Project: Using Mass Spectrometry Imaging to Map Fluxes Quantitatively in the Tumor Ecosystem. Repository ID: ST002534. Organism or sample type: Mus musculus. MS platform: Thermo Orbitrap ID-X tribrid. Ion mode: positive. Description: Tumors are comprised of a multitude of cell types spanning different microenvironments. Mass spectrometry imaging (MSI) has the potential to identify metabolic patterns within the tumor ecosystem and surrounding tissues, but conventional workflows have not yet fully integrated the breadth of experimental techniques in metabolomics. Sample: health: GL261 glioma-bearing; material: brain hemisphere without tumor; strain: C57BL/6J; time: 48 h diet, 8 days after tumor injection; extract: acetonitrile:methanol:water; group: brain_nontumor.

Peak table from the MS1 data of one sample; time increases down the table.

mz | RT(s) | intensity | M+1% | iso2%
113.107 | 594 | 5.7e3 | - | -
145.985 | 594 | 5.7e3 | - | -
116.143 | 594 | 5.4e3 | - | -
166.086 | 594 | 4.8e3 | - | -
148.060 | 594 | 4.0e3 | - | -
529.903 | 594 | 3.2e3 | - | -
590.801 | 594 | 2.8e3 | - | -
202.228 | 594 | 2.8e3 | - | -
596.852 | 594 | 2.6e3 | - | -
104.037 | 595 | 1.4e4 | - | -
131.118 | 595 | 7.0e3 | - | -
84.081 | 595 | 6.7e3 | - | -
123.100 | 595 | 6.6e3 | - | -
241.155 | 595 | 4.5e3 | - | -
257.973 | 595 | 2.5e3 | - | -
214.927 | 597 | 6.4e3 | - | -
86.060 | 597 | 6.2e3 | - | -
236.934 | 597 | 5.8e3 | - | -
139.018 | 597 | 4.1e3 | - | -
151.096 | 597 | 3.3e3 | - | -
144.065 | 597 | 2.8e3 | - | -
92.036 | 599 | 5.6e4 | 14 | -
178.975 | 599 | 1.5e4 | - | -
139.123 | 599 | 7.9e3 | - | -
158.154 | 599 | 7.8e3 | - | -
72.081 | 599 | 6.1e3 | - | -
106.053 | 599 | 6.0e3 | - | -
95.060 | 599 | 5.8e3 | - | -
191.091 | 599 | 4.6e3 | - | -
152.107 | 599 | 2.6e3 | - | -
212.092 | 601 | 3.9e4 | - | -
79.041 | 603 | 2.3e4 | - | -
103.075 | 603 | 6.2e3 | - | -
374.910 | 603 | 6.1e3 | - | -
394.883 | 603 | 3.3e3 | - | -
83.060 | 605 | 6.7e3 | - | -
132.102 | 605 | 5.8e3 | - | -
93.045 | 605 | 4.6e3 | - | -
88.076 | 605 | 4.6e3 | - | -
99.055 | 605 | 4.4e3 | - | -
113.107 | 605 | 4.2e3 | - | -
273.917 | 605 | 3.2e3 | - | -
156.077 | 607 | 1.5e4 | - | -
95.060 | 607 | 4.6e3 | - | -
100.112 | 607 | 4.1e3 | - | -
90.055 | 607 | 3.4e3 | - | -
133.063 | 607 | 2.9e3 | - | -
397.993 | 607 | 2.9e3 | - | -
112.076 | 607 | 2.7e3 | - | -
112.051 | 609 | 8.2e3 | - | -
100.076 | 609 | 6.4e3 | - | -
202.924 | 609 | 4.7e3 | - | -
188.070 | 611 | 5.3e3 | - | -
107.100 | 611 | 5.1e3 | - | -
123.080 | 611 | 4.5e3 | - | -
125.071 | 611 | 3.9e3 | - | -
79.042 | 613 | 6.0e4 | - | -
104.037 | 613 | 1.3e4 | - | -
156.077 | 613 | 1.3e4 | - | -
177.975 | 613 | 1.2e4 | - | -
89.070 | 613 | 1.2e4 | - | -
166.086 | 613 | 8.8e3 | - | -
115.087 | 613 | 8.1e3 | - | -
93.040 | 613 | 8.1e3 | - | -
139.123 | 613 | 7.1e3 | - | -
141.051 | 613 | 6.1e3 | - | -
103.956 | 613 | 5.8e3 | - | -
89.060 | 613 | 5.1e3 | - | -
123.040 | 613 | 4.8e3 | - | -
162.009 | 613 | 3.9e3 | - | -
106.097 | 613 | 2.9e3 | - | -
74.096 | 615 | 5.8e4 | - | -
90.073 | 615 | 2.4e4 | - | -
88.067 | 615 | 1.0e4 | - | -
132.077 | 615 | 9.4e3 | - | -
72.081 | 615 | 4.8e3 | - | -
236.934 | 617 | 9.6e3 | - | -
90.073 | 617 | 5.8e3 | - | -
87.063 | 617 | 3.4e3 | - | -
123.055 | 619 | 5.7e4 | - | -
203.139 | 619 | 3.9e3 | - | -
190.067 | 619 | 2.7e3 | - | -
594.832 | 619 | 2.5e3 | - | -
146.980 | 621 | 7.3e4 | - | -
79.042 | 621 | 6.0e4 | 5 | -
114.091 | 621 | 8.2e3 | - | -
158.154 | 621 | 7.4e3 | - | -
110.071 | 621 | 6.7e3 | - | -
116.143 | 621 | 6.4e3 | - | -
100.076 | 621 | 6.3e3 | - | -
191.091 | 621 | 5.4e3 | - | -
152.092 | 621 | 4.6e3 | - | -
128.082 | 621 | 2.7e3 | - | -
100.112 | 623 | 1.6e4 | - | -
116.071 | 623 | 8.0e3 | - | -
188.070 | 623 | 5.3e3 | - | -
123.080 | 623 | 5.0e3 | - | -
113.107 | 623 | 4.6e3 | - | -
84.044 | 623 | 3.5e3 | - | -
794.754 | 623 | 2.7e3 | - | -
246.177 | 623 | 2.6e3 | - | -
436.847 | 623 | 2.6e3 | - | -
246.181 | 625 | 3.3e4 | 17 | -
145.985 | 625 | 5.9e3 | - | -
199.180 | 625 | 4.7e3 | - | -
151.096 | 625 | 3.6e3 | - | -
152.092 | 625 | 3.5e3 | - | -
105.055 | 625 | 3.1e3 | - | -
74.096 | 627 | 6.0e4 | - | -
81.045 | 627 | 5.6e4 | - | -
166.086 | 627 | 1.7e4 | - | -
253.965 | 627 | 1.2e4 | - | -
121.086 | 627 | 1.2e4 | - | -
115.087 | 627 | 1.2e4 | - | -
190.107 | 627 | 1.1e4 | - | -
161.128 | 627 | 1.1e4 | - | -
87.044 | 627 | 7.6e3 | - | -
184.073 | 627 | 6.7e3 | - | -
89.060 | 627 | 6.7e3 | - | -
72.081 | 627 | 6.2e3 | - | -
144.102 | 627 | 5.1e3 | - | -
99.055 | 627 | 5.0e3 | - | -
125.071 | 627 | 4.4e3 | - | -
139.050 | 627 | 3.4e3 | - | -
311.101 | 627 | 2.7e3 | - | -
90.021 | 627 | 2.7e3 | - | -
78.009 | 627 | 2.7e3 | - | -
395.891 | 627 | 2.6e3 | - | -
123.055 | 629 | 6.4e4 | - | -
254.949 | 629 | 1.8e4 | - | -
123.964 | 629 | 1.6e4 | - | -
100.076 | 629 | 7.4e3 | - | -
113.107 | 629 | 7.0e3 | - | -
95.060 | 629 | 5.7e3 | - | -
170.117 | 629 | 5.1e3 | - | -
86.096 | 629 | 4.5e3 | - | -
255.098 | 629 | 4.1e3 | - | -
161.165 | 629 | 2.8e3 | - | -
114.055 | 629 | 2.7e3 | - | -
260.114 | 629 | 2.7e3 | - | -
236.938 | 631 | 7.1e4 | - | -
137.071 | 631 | 1.2e4 | - | -
145.134 | 631 | 1.1e4 | - | -
145.986 | 631 | 6.4e3 | - | -
123.040 | 631 | 4.7e3 | - | -
126.055 | 631 | 3.5e3 | - | -
149.023 | 631 | 3.0e3 | - | -
72.081 | 633 | 6.9e3 | - | -
128.071 | 633 | 4.2e3 | - | -
123.055 | 634 | 5.7e4 | 8 | -
352.928 | 634 | 3.8e4 | - | -
146.979 | 634 | 1.6e4 | - | -
144.102 | 634 | 1.1e4 | - | -
156.077 | 634 | 9.9e3 | - | -
144.066 | 634 | 3.8e3 | - | -
137.046 | 634 | 3.7e3 | - | -
239.135 | 634 | 2.6e3 | - | -
161.129 | 636 | 2.5e4 | - | -
258.920 | 636 | 1.8e4 | - | -
612.812 | 636 | 8.0e3 | - | -
132.102 | 636 | 7.0e3 | - | -
131.118 | 636 | 6.8e3 | - | -
89.060 | 636 | 6.2e3 | - | -
354.908 | 636 | 5.6e3 | - | -
162.009 | 636 | 4.8e3 | - | -
154.086 | 636 | 4.6e3 | - | -
111.092 | 636 | 4.4e3 | - | -
84.081 | 636 | 4.3e3 | - | -
99.055 | 636 | 4.2e3 | - | -
203.183 | 636 | 3.8e3 | - | -
164.067 | 636 | 3.6e3 | - | -
471.885 | 636 | 3.3e3 | - | -
239.149 | 636 | 3.1e3 | - | -
498.822 | 636 | 2.9e3 | - | -
770.809 | 636 | 2.8e3 | - | -
124.076 | 636 | 2.7e3 | - | -
111.080 | 636 | 2.7e3 | - | -
155.070 | 636 | 2.7e3 | - | -
137.071 | 638 | 3.4e4 | 16 | -
136.062 | 638 | 2.6e4 | - | -
100.112 | 638 | 2.4e4 | - | -
454.858 | 638 | 1.1e4 | - | -
152.071 | 638 | 9.7e3 | - | -
103.075 | 638 | 8.2e3 | - | -
141.051 | 638 | 7.3e3 | - | -
188.070 | 638 | 6.2e3 | - | -
100.076 | 638 | 6.0e3 | - | -
130.966 | 638 | 3.6e3 | - | -
84.044 | 638 | 3.4e3 | - | -
111.055 | 638 | 3.4e3 | - | -
98.060 | 638 | 2.9e3 | - | -
93.045 | 640 | 5.3e3 | - | -
90.055 | 640 | 3.9e3 | - | -
114.055 | 640 | 3.0e3 | - | -
137.060 | 642 | 1.3e4 | - | -
112.051 | 642 | 1.1e4 | - | -
139.123 | 642 | 7.2e3 | - | -
103.956 | 642 | 6.9e3 | - | -
123.040 | 642 | 5.6e3 | - | -
86.096 | 642 | 3.8e3 | - | -
